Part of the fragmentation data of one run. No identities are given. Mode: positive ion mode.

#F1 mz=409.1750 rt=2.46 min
95.048[7], 192.064[3], 195.087[3], 215.182[4], 241.024[4]
248.119[4], 258.893[4], 264.802[4], 327.871[3], 338.861[11]
356.876[11], 380.153[6], 394.300[4], 409.170[100]

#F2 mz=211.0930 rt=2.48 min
115.058[62], 139.059[6], 140.054[47], 141.059[8], 142.069[7]
166.068[12], 167.066[28], 168.073[26], 169.081[100], 170.083[10]
192.074[20], 193.082[64], 194.084[8], 211.093[11]

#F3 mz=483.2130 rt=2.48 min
138.095[8], 173.103[10], 212.087[7], 268.101[5], 282.113[6]
308.228[6], 310.106[30], 326.122[6], 356.117[9], 407.797[16]
418.946[6], 423.810[10], 469.139[6], 483.212[100]

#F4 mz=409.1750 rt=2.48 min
122.036[3], 159.076[2], 187.157[2], 213.877[2], 283.083[2]
289.104[4], 297.907[3], 321.039[2], 321.109[9], 338.855[11]
344.201[2], 356.867[8], 374.882[4], 409.175[100]

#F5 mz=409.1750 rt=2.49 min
143.095[2], 158.060[2], 212.249[3], 219.085[2], 237.140[4]
250.163[2], 278.891[6], 338.860[12], 339.842[3], 350.823[2]
356.740[2], 356.862[7], 379.254[4], 409.174[100]

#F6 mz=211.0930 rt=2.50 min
115.059[61], 139.058[7], 140.054[40], 141.058[7], 142.070[7]
166.068[11], 167.066[29], 168.073[28], 169.081[100], 170.085[10]
192.074[20], 193.082[65], 194.085[7], 211.093[11]

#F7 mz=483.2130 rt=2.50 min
112.073[10], 146.065[5], 213.114[12], 224.081[13], 229.048[5]
235.118[7], 267.081[7], 270.958[15], 283.106[11], 287.232[5]
308.061[5], 310.099[6], 390.791[14], 483.212[100]

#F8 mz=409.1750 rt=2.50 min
107.016[2], 143.050[2], 192.040[5], 193.138[2], 197.145[3]
204.106[4], 241.033[4], 266.075[4], 278.899[4], 338.862[21]
356.861[2], 356.883[5], 357.878[6], 409.172[100]

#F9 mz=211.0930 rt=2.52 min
115.059[60], 139.059[6], 140.055[40], 141.057[7], 142.068[5]
166.069[12], 167.066[27], 168.073[22], 169.082[100], 170.086[8]
192.075[16], 193.082[58], 194.084[5], 211.094[11]

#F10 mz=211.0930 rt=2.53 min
115.058[60], 116.059[7], 139.057[7], 140.055[37], 142.069[6]
166.069[9], 167.067[26], 168.073[22], 169.082[100], 170.085[8]
192.076[19], 193.082[61], 194.087[7], 211.090[10]

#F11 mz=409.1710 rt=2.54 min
85.103[2], 121.029[1], 122.102[3], 218.059[1], 254.103[3]
276.902[3], 278.891[1], 289.108[2], 290.849[2], 338.864[17]
356.872[8], 357.873[2], 367.929[5], 409.173[100]

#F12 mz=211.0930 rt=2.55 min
115.058[54], 139.059[10], 140.053[52], 141.058[5], 142.072[6]
166.068[11], 167.067[33], 168.074[27], 169.081[100], 170.086[11]
192.074[20], 193.082[70], 194.090[7], 211.097[12]

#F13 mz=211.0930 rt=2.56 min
79.059[8], 80.984[8], 115.057[80], 122.956[6], 139.054[14]
140.054[51], 141.062[7], 142.068[7], 167.066[35], 168.072[21]
169.082[100], 170.086[6], 192.075[24], 193.083[47]

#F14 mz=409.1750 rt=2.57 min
123.140[11], 141.066[8], 142.075[9], 170.061[23], 176.085[7]
180.045[10], 198.969[15], 302.815[7], 338.856[40], 339.862[12]
356.843[10], 356.887[12], 358.869[6], 409.169[100]

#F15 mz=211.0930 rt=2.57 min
84.038[7], 89.043[7], 115.060[45], 140.054[26], 142.069[18]
158.059[7], 164.046[10], 166.071[14], 167.066[28], 168.082[8]
169.084[100], 170.088[9], 193.086[46], 211.089[9]

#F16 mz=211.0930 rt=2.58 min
96.024[12], 115.059[100], 116.057[19], 136.030[12], 140.055[50]
166.072[11], 167.059[15], 167.072[37], 168.072[62], 169.082[64]
170.075[11], 170.086[15], 192.073[16], 193.085[20]

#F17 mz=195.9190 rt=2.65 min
78.984[6], 107.069[6], 116.982[7], 117.072[7], 120.955[21]
120.963[10], 128.062[6], 138.957[100], 139.953[14], 152.064[13]
156.965[12], 156.981[11], 167.070[21], 167.094[7]

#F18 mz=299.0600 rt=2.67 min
89.043[29], 91.059[42], 115.059[20], 139.061[29], 141.072[40]
145.030[46], 151.010[21], 153.023[27], 155.052[24], 169.072[30]
181.017[100], 185.064[34], 225.063[22], 299.064[48]

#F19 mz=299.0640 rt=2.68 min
69.000[18], 91.059[17], 103.060[15], 119.051[15], 121.037[14]
123.012[38], 129.073[15], 131.048[18], 139.060[16], 145.036[17]
151.007[16], 153.023[30], 168.061[31], 181.021[100]

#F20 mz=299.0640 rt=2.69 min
91.058[47], 103.058[38], 115.057[28], 123.012[61], 128.067[14]
130.038[16], 139.057[58], 142.037[13], 145.033[64], 157.069[34]
169.116[20], 181.020[100], 195.053[31], 299.061[38]

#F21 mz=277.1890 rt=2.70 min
129.075[15], 132.906[58], 133.915[45], 149.911[41], 150.920[20]
167.066[15], 167.918[29], 179.113[100], 198.936[19], 216.944[14]
218.923[14], 219.142[15], 235.178[94], 236.176[35]

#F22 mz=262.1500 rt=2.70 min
109.079[4], 146.102[9], 147.076[6], 172.081[6], 173.082[4]
186.098[17], 187.105[26], 188.112[6], 203.140[17], 232.104[7]
246.120[100], 247.126[42], 248.130[4], 262.153[23]

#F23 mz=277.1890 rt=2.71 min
91.061[9], 123.049[11], 131.091[7], 132.908[19], 133.915[10]
149.912[10], 150.917[9], 159.122[6], 163.080[8], 179.111[100]
180.115[7], 219.145[17], 235.177[76], 236.176[14]

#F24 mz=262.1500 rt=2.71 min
145.092[4], 147.079[4], 173.090[4], 186.097[14], 187.105[14]
188.108[5], 202.124[4], 203.138[20], 206.085[4], 232.103[14]
246.120[100], 247.126[43], 248.127[5], 262.152[24]

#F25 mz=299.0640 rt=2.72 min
91.060[57], 103.058[21], 123.008[17], 131.054[14], 139.057[35]
145.032[21], 147.044[15], 151.008[25], 153.024[14], 167.053[13]
181.018[100], 195.047[17], 225.060[15], 299.064[48]

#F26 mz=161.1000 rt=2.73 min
77.043[30], 91.059[38], 103.058[26], 105.073[41], 115.058[40]
116.064[10], 117.074[16], 121.070[40], 127.058[27], 128.066[24]
131.054[100], 132.059[9], 145.069[56], 146.077[33]

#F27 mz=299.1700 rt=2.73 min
91.057[50], 123.014[29], 129.075[32], 139.060[32], 141.076[45]
145.033[44], 153.019[23], 167.056[23], 181.016[100], 185.064[23]
187.080[24], 225.057[26], 247.124[28], 262.152[26]

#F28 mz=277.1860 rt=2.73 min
91.058[5], 105.072[6], 123.049[15], 129.073[6], 132.910[8]
133.917[9], 159.084[7], 163.080[5], 179.112[100], 180.117[12]
217.167[6], 219.143[13], 235.177[99], 236.180[16]

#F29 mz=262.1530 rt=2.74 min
145.090[3], 146.068[4], 146.101[4], 186.097[16], 187.104[18]
188.110[5], 202.128[4], 203.135[15], 204.142[3], 232.103[15]
246.119[100], 247.126[36], 248.130[3], 262.152[29]

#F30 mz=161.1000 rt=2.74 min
77.042[37], 91.058[44], 103.058[45], 105.074[43], 115.058[38]
116.065[11], 117.075[16], 121.070[43], 127.058[31], 128.066[33]
129.072[12], 131.054[100], 145.070[48], 146.077[36]

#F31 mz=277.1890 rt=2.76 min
91.058[6], 105.075[6], 117.074[5], 123.049[12], 129.075[5]
131.089[8], 133.913[6], 163.080[7], 179.113[100], 180.117[11]
217.165[9], 219.146[11], 235.176[94], 236.181[17]

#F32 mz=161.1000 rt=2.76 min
77.042[39], 91.058[42], 103.058[49], 105.074[46], 115.059[39]
116.065[12], 117.075[26], 121.069[43], 127.059[36], 128.065[34]
131.054[100], 132.062[9], 145.070[52], 146.076[52]

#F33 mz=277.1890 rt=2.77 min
123.048[7], 129.071[5], 131.089[5], 132.910[4], 133.916[6]
157.105[4], 161.099[4], 163.081[7], 179.112[97], 180.115[9]
217.164[11], 219.143[14], 235.175[100], 236.178[11]

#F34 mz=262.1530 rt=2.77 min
130.070[3], 146.065[3], 146.101[4], 172.081[2], 186.096[13]
187.105[15], 188.110[3], 203.136[13], 205.079[3], 206.089[3]
232.103[14], 246.120[100], 247.126[30], 262.152[25]

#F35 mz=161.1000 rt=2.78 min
77.042[45], 91.058[40], 103.058[49], 105.073[55], 115.059[46]
116.067[11], 117.074[26], 121.069[49], 127.058[41], 128.065[33]
131.053[100], 132.060[15], 145.070[44], 146.076[46]

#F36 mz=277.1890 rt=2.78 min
107.053[7], 115.059[6], 123.049[11], 131.090[6], 132.909[5]
133.917[6], 149.910[6], 163.079[7], 179.112[97], 180.116[9]
217.169[8], 219.145[10], 235.177[100], 236.180[15]

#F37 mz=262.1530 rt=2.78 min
145.070[3], 146.102[4], 160.116[3], 186.097[12], 187.105[14]
188.115[4], 202.128[4], 203.137[14], 206.089[3], 232.104[12]
246.120[100], 247.125[32], 248.131[4], 262.152[24]

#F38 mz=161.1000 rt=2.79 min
77.042[53], 79.058[13], 91.059[47], 103.058[39], 105.073[56]
115.059[46], 117.074[33], 121.069[64], 127.059[45], 128.066[36]
131.054[100], 132.058[17], 145.069[53], 146.077[41]

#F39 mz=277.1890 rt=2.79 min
117.074[6], 123.048[12], 132.907[19], 133.915[12], 149.912[11]
150.919[10], 161.100[5], 167.922[9], 179.112[100], 180.114[10]
217.165[16], 219.145[12], 235.175[83], 236.180[11]

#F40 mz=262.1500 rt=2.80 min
130.070[6], 146.105[5], 173.081[4], 186.096[14], 187.106[10]
188.111[4], 203.137[16], 205.080[4], 206.084[5], 232.105[12]
246.121[100], 247.124[38], 248.133[5], 262.153[32]

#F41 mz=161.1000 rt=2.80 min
77.041[31], 79.058[10], 91.058[32], 103.059[58], 105.075[52]
115.058[27], 116.066[10], 117.075[29], 121.069[43], 127.060[26]
128.067[27], 131.054[100], 145.070[45], 146.076[35]

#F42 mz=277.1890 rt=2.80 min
103.059[12], 120.084[12], 123.048[23], 129.075[12], 132.906[15]
133.914[33], 149.913[18], 150.916[20], 167.922[15], 179.113[100]
195.913[9], 219.147[11], 235.176[97], 236.180[8]

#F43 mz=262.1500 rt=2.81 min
103.059[4], 117.062[5], 130.073[6], 146.103[5], 157.082[6]
186.095[10], 187.104[11], 194.050[4], 203.137[11], 205.080[4]
232.105[12], 246.120[100], 247.126[36], 262.152[24]

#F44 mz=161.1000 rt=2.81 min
77.043[70], 79.061[19], 91.061[69], 103.059[55], 105.075[76]
115.057[67], 116.056[18], 116.070[20], 117.077[24], 121.068[76]
127.059[65], 131.054[100], 145.069[68], 146.078[64]

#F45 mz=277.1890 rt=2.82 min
91.059[15], 120.086[31], 132.906[55], 133.915[72], 149.909[31]
150.919[51], 151.928[23], 159.116[18], 167.923[47], 179.112[90]
217.158[15], 219.145[23], 235.175[100], 236.181[16]

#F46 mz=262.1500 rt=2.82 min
117.065[28], 130.076[12], 131.073[9], 146.070[11], 157.082[10]
167.064[8], 173.085[14], 187.103[32], 203.139[18], 232.107[21]
246.119[100], 247.117[10], 247.133[31], 262.150[42]

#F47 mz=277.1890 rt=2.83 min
77.033[42], 91.058[26], 103.058[26], 117.966[23], 120.085[54]
132.907[59], 133.917[100], 149.912[78], 150.920[50], 151.927[34]
159.085[26], 179.114[31], 200.914[30], 235.176[75]

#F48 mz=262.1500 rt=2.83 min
118.068[12], 130.070[15], 132.904[12], 157.081[23], 186.098[20]
187.106[30], 188.113[15], 203.134[31], 206.082[15], 232.102[19]
246.120[100], 247.126[40], 248.128[12], 262.151[42]

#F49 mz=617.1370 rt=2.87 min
110.041[6], 158.100[11], 193.052[100], 237.086[26], 299.133[5]
299.188[6], 313.089[11], 341.080[9], 379.140[5], 390.084[11]
478.045[6], 481.483[7], 496.821[7], 500.373[7]

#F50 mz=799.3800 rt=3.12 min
86.063[1], 151.025[1], 209.118[1], 302.231[1], 309.115[1]
408.783[1], 500.272[1], 579.302[1], 592.529[1], 609.275[1]
667.323[2], 755.376[1], 777.478[1], 799.382[100]

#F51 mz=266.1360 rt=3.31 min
120.040[8], 123.015[5], 133.915[6], 136.070[19], 140.054[71]
146.113[8], 157.106[7], 166.057[16], 167.067[100], 170.063[5]
185.073[23], 195.081[9], 195.135[5], 210.099[13]

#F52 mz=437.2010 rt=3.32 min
116.075[6], 130.050[5], 135.051[6], 137.134[4], 149.066[4]
154.123[7], 159.122[4], 206.039[10], 209.130[4], 239.049[5]
254.929[4], 304.120[6], 306.292[10], 437.208[100]

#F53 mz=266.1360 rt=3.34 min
79.060[8], 126.093[5], 134.075[5], 134.906[5], 136.066[5]
136.940[8], 140.055[61], 141.056[11], 158.065[6], 160.088[5]
167.067[100], 181.082[11], 185.079[28], 226.229[7]

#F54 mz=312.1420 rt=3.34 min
140.054[24], 141.056[3], 167.066[100], 168.068[9], 181.081[3]
185.077[19], 195.061[4], 248.123[4], 266.136[5]

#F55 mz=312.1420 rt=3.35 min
140.055[23], 167.066[100], 168.069[11], 185.077[24], 186.082[2]
195.063[4], 213.075[2], 248.127[4], 266.136[4]

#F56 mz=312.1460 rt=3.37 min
140.055[27], 141.063[2], 167.066[100], 168.069[11], 181.083[4]
185.077[21], 195.074[2], 210.881[5], 211.880[7], 213.071[2]
248.125[5], 266.139[3]

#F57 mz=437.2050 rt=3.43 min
118.070[2], 126.090[2], 130.053[2], 139.126[2], 172.114[3]
195.086[2], 258.124[2], 278.230[2], 303.123[10], 318.255[3]
324.040[2], 396.862[2], 435.141[3], 437.200[100]

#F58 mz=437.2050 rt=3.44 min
100.079[10], 110.081[5], 118.066[5], 130.072[7], 141.101[5]
161.103[4], 166.010[4], 207.180[5], 222.183[5], 241.945[5]
256.902[4], 303.118[7], 350.827[5], 437.207[100]

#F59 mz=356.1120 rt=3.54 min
154.069[4], 155.066[10], 254.090[5], 255.098[45], 256.105[8]
280.093[6], 281.102[45], 282.110[69], 283.108[15], 284.095[5]
292.093[5], 309.100[4], 310.105[100], 311.109[15]

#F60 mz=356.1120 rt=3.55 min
140.056[4], 154.071[6], 155.065[9], 254.093[4], 255.101[34]
256.103[8], 265.083[3], 281.102[44], 282.110[55], 283.112[15]
284.091[5], 309.092[3], 310.106[100], 311.109[13]
